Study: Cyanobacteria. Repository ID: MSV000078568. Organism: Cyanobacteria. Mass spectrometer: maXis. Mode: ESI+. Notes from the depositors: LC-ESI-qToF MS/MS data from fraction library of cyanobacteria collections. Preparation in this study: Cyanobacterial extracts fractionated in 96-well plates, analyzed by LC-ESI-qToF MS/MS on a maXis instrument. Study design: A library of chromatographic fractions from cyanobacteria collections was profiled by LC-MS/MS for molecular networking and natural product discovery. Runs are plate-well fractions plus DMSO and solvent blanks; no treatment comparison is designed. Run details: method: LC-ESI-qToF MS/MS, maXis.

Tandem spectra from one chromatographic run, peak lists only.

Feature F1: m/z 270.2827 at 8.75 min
  peak_mz       int
 133.9837       826
 140.9604       730
 151.1157       865
 177.1064       999
 228.1403       826
 237.1834       769
 267.1468       826
 268.2604       807

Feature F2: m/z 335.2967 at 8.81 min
  peak_mz       int
 113.0727        46
 122.0524        35
 135.0089        31
 141.1735        43
 148.1024        32
 176.1387        37
 207.1027        50
 209.1576        35
 224.2526        32
 241.2007        39
 293.3274        35
 294.2484        40
 294.7266        39
 294.9521        32
 295.1924       112
 309.2516        37
 333.1495        54
 335.2923       999

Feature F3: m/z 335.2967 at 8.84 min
  peak_mz       int
 164.1574        42
 173.1093        39
 177.1309        45
 189.1225        35
 205.2019        35
 227.0333        39
 272.1645        60
 276.1916        41
 293.7133        36
 295.2775        36
 310.7836        36
 313.2621        42
 316.2704        36
 325.7159        41
 333.1519        51
 333.2076        86
 333.2782        58
 335.2942       999

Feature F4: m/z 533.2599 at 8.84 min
  peak_mz       int
 119.0872        77
 183.1059        89
 239.1747        89
 271.1574        79
 339.2364        88
 471.2545       124
 474.2293        91
 475.2146       106
 477.2733        94
 489.2816       106
 500.2211       155
 501.2244       129
 502.2369        79
 505.2399       106
 515.2434       218
 516.2502       103
 518.2653        79
 533.2537       999

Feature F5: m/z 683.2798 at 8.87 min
  peak_mz       int
 257.0914       159
 434.2496       205
 463.2139       155
 478.2391       217
 513.1910       205
 517.2501       153
 577.2451       249
 578.2513       138
 579.2601       161
 590.2330       153
 603.2664       148
 604.2578       201
 605.2386       495
 606.2427       215
 647.2584       136
 665.2606       366
 679.3124       188
 683.2745       999

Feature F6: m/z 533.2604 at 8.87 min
  peak_mz       int
 220.9418       235
 240.8887       187
 241.1514       223
 246.1217       211
 332.2310       199
 393.1079       272
 471.2528       207
 473.2576       191
 487.2548       296
 487.7236       240
 499.2139       191
 500.2219       248
 505.2518       199
 507.2688       227
 515.2441       552
 516.2551       370
 531.3530       191
 533.2574       999

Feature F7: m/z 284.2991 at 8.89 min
  peak_mz       int
  97.0634         7
 125.0951        20
 135.1160        15
 153.1258        17
 163.1456        12
 165.1626         7
 167.1449         9
 171.1368         8
 178.1644         9
 181.1629         7
 195.1769         6
 217.9572         7
 247.2436        18
 248.2423         6
 265.2497        13
 266.2531        17
 268.3010         6
 284.2959       999

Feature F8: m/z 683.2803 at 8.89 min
  peak_mz       int
 435.2562       426
 462.2385       383
 478.2335       549
 517.2205       450
 536.2700       379
 578.2526       412
 579.2557       568
 580.2657       388
 589.2387       530
 596.2632       521
 603.2621       539
 605.2393       762
 606.2454       701
 647.2431       516
 663.2817       393
 665.2612       696
 666.2605       525
 681.2928       999

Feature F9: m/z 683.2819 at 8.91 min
  peak_mz       int
 434.2445       264
 466.2002       241
 478.2322       280
 479.2047       221
 517.2231       457
 518.2224       205
 559.1920       250
 561.2480       202
 562.2575       202
 563.2572       218
 578.2455       209
 581.2594       276
 588.2263       267
 605.2382       478
 607.2476       331
 665.2681       315
 680.3122       239
 681.2900       999

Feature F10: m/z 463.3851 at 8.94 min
  peak_mz       int
 109.0908        70
 137.0619        88
 166.0878        72
 167.0689       159
 177.0854        88
 179.0732       197
 207.1553        72
 281.1744        72
 298.9783        72
 403.3597       284
 404.3567        80
 405.3706        70
 445.3654       486
 446.3732       146
 459.3459       182
 460.3469       157
 461.3511        70
 463.3792       999

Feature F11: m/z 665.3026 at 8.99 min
  peak_mz       int
 123.0441        70
 226.9527        83
 288.9378        63
 362.9324        98
 430.9262        61
 463.7940        64
 517.2315        60
 545.2684        58
 548.0504        66
 573.2433       111
 575.2557        92
 586.8158        70
 601.2502        73
 647.2837       105
 662.4682       108
 663.2517        77
 663.4304       164
 665.2990       999

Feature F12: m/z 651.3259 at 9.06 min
  peak_mz       int
 226.9513         9
 243.9376         7
 460.2271         7
 473.2399        10
 561.2861        70
 562.2889        33
 563.2881        18
 577.2787         9
 589.2822       108
 590.2836        34
 591.2935        64
 592.2992        24
 593.3046         9
 601.2766        30
 602.2778        13
 633.3060         9
 649.4333         9
 651.3193       999

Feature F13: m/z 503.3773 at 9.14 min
  peak_mz       int
 139.0815        41
 158.9663        27
 161.0509        27
 178.0537        35
 289.1026        36
 323.2239        30
 365.9865        30
 436.9634        30
 466.3902        31
 468.3608        35
 468.7917        31
 481.3497        35
 483.3516        30
 487.4558        31
 500.3681        37
 500.8609        40
 501.3405        30
 503.3709       999

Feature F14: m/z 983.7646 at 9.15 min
  peak_mz       int
 158.9663        60
 245.1300        73
 262.9326        62
 371.1523        72
 434.3463        81
 459.3893        60
 485.3615        95
 502.3638        85
 503.3709       999
 504.3783       596
 505.3764       131
 506.4082        60
 554.1984        63
 596.8860        63
 621.0139        63
 658.0995        73
 743.1218        60
 878.4517        66

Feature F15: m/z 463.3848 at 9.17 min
  peak_mz       int
 125.0610        88
 137.0594        87
 139.0763       218
 151.0802        80
 165.0551        75
 177.0910       549
 179.0706       120
 277.2173        75
 399.3645       145
 403.3572       116
 417.3786       193
 418.3766       125
 427.3533       176
 428.3594        96
 445.3685       999
 446.3685       394
 447.3742       109
 463.3799       433

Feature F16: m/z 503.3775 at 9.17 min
  peak_mz       int
 103.0333        59
 142.1233        72
 174.9599        64
 215.1085        58
 260.1703        61
 287.1362        57
 364.2481        56
 436.1931        56
 437.2167        58
 449.1026        64
 458.3656        53
 470.1754        56
 482.3452        59
 488.3565        55
 500.3527        62
 501.2791        55
 501.4440        61
 503.3702       999

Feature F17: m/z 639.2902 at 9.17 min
  peak_mz       int
 183.0368       407
 421.2410       616
 422.2343       610
 451.2093       772
 465.2327       479
 503.2435       999
 504.2513       820
 504.3790       407
 507.2722       413
 508.2833       419
 509.2984       425
 535.2715       945
 536.2808       473
 537.2675       634
 552.2736       742
 561.2502       473
 579.2567       891
 637.3964       455

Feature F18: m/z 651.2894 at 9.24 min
  peak_mz       int
 158.9661       106
 163.0038        88
 305.1701        88
 379.9181       112
 464.2173        84
 487.2043        87
 512.3682        85
 572.3446        82
 573.2479       113
 574.2555       215
 576.2725        84
 602.2230        85
 627.5023        94
 633.2708       110
 647.2989        90
 647.4294        97
 649.4374       168
 651.2812       999

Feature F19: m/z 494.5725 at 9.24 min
  peak_mz       int
 143.9967       999
 158.9636       725
 185.0171       596
 258.2797       645
 259.0607       661
 284.0452       741
 288.9175       628
 289.9183       806
 290.8272       741
 291.2924       838
 356.9134       854
 392.0429       677
 406.8673       661
 437.2415       612
 441.1790       822
 455.1302       806
 491.3484       903
 492.2388       790

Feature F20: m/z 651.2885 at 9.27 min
  peak_mz       int
 226.9499       110
 295.1266        58
 320.1077        58
 462.2388        79
 499.2274        93
 531.1937        56
 558.0186        63
 573.2510       175
 574.2590        82
 601.2422       109
 602.2462        60
 605.2755        75
 632.7236        57
 633.2709       258
 634.2775       216
 649.3700        57
 649.4542        79
 651.2841       999

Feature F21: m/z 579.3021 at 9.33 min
  peak_mz       int
 233.7601        84
 254.0931        89
 379.2045        73
 434.2460        75
 449.2273       102
 460.2369       120
 461.2399       186
 462.2447        96
 474.2636        78
 477.2715        75
 478.2493        86
 516.4350        83
 523.3152        76
 533.2475       110
 533.2975        88
 561.2866       240
 562.2983       143
 579.2966       999

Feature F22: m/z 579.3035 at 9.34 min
  peak_mz       int
 158.9648        32
 226.9524        22
 242.9247        33
 350.2206        25
 389.7086        28
 449.2002        23
 460.2209        42
 461.2262        49
 462.2246        31
 463.2143        28
 478.2561        30
 523.3098        23
 553.2034        23
 561.2845       157
 562.2928        86
 563.2924        25
 576.2733        25
 579.2950       999

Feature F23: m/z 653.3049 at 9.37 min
  peak_mz       int
 226.9523        51
 420.2239        31
 421.2369        43
 422.2468        27
 476.2471        30
 503.2432        31
 508.2594        29
 515.8957        33
 522.3054        29
 549.2772        57
 550.2790        44
 581.2687        26
 593.2649        28
 609.3036       142
 610.3096        70
 651.2800        54
 651.4096        28
 653.2961       999

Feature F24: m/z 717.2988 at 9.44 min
  peak_mz       int
 206.1347        65
 226.9531       131
 293.0716        51
 296.9995        73
 300.9362        55
 341.2072        60
 379.9162        54
 437.1208        73
 569.2016        58
 593.2783        63
 601.2493        65
 601.4235        52
 612.2405       102
 615.2673        70
 616.2599        75
 623.2716        60
 686.4594        92
 717.2902       999

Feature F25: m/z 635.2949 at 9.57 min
  peak_mz       int
 226.9511       202
 362.9242       174
 416.1697        82
 430.9093       105
 433.2416        93
 447.2538       109
 448.2637        79
 461.2424        90
 502.2304       116
 517.2140        81
 548.2527        84
 559.2739        84
 562.3146        82
 575.2737       231
 576.2708       208
 577.2706       168
 598.8762        88
 635.2872       999

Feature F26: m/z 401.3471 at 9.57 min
  peak_mz       int
 107.0487        76
 121.1067        91
 136.0864        80
 147.1183        82
 160.0925        80
 163.1510        93
 165.0534        97
 171.1142        82
 216.1550        74
 229.9965        74
 231.0874        82
 252.1721        78
 283.2745        85
 349.1351        82
 351.8103        74
 383.3789        84
 399.3097       206
 401.3454       999

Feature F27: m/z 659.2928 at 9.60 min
  peak_mz       int
 193.1247       316
 521.1890       706
 539.1891       378
 540.2109       497
 583.2585       384
 586.2612       395
 587.2637       356
 599.2731       999
 600.2721       361
 600.3961       310
 601.2683       412
 613.2785       395
 615.2732       327
 620.2936       389
 628.2612       412
 629.2647       570
 641.2855       412
 657.3638       440

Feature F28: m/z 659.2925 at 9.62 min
  peak_mz       int
 526.2009       246
 537.2207       223
 538.2307       287
 540.2202       201
 541.2071       255
 583.2656       291
 587.2575       208
 599.2608       999
 600.2650       746
 601.2663       250
 609.2507       351
 615.2856       253
 619.2909       237
 627.2509       450
 628.2646       377
 629.2623       212
 641.2740       327
 642.2753       278

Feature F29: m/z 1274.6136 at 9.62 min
  peak_mz       int
 619.2911       134
 620.2913        64
 621.2940        24
 637.2997       999
 638.3011       458
 639.3076       120
 640.3124        35

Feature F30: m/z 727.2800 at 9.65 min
  peak_mz       int
 447.0997       107
 510.2017        94
 599.2652       164
 600.2693       216
 607.2164       103
 608.2209       103
 621.2424       575
 622.2469       313
 627.2531       117
 651.2539        90
 659.2808       999
 660.2885       588
 661.2815       114
 662.2999       100
 681.2634       618
 682.2605       158
 682.2938       233
 725.3829       133
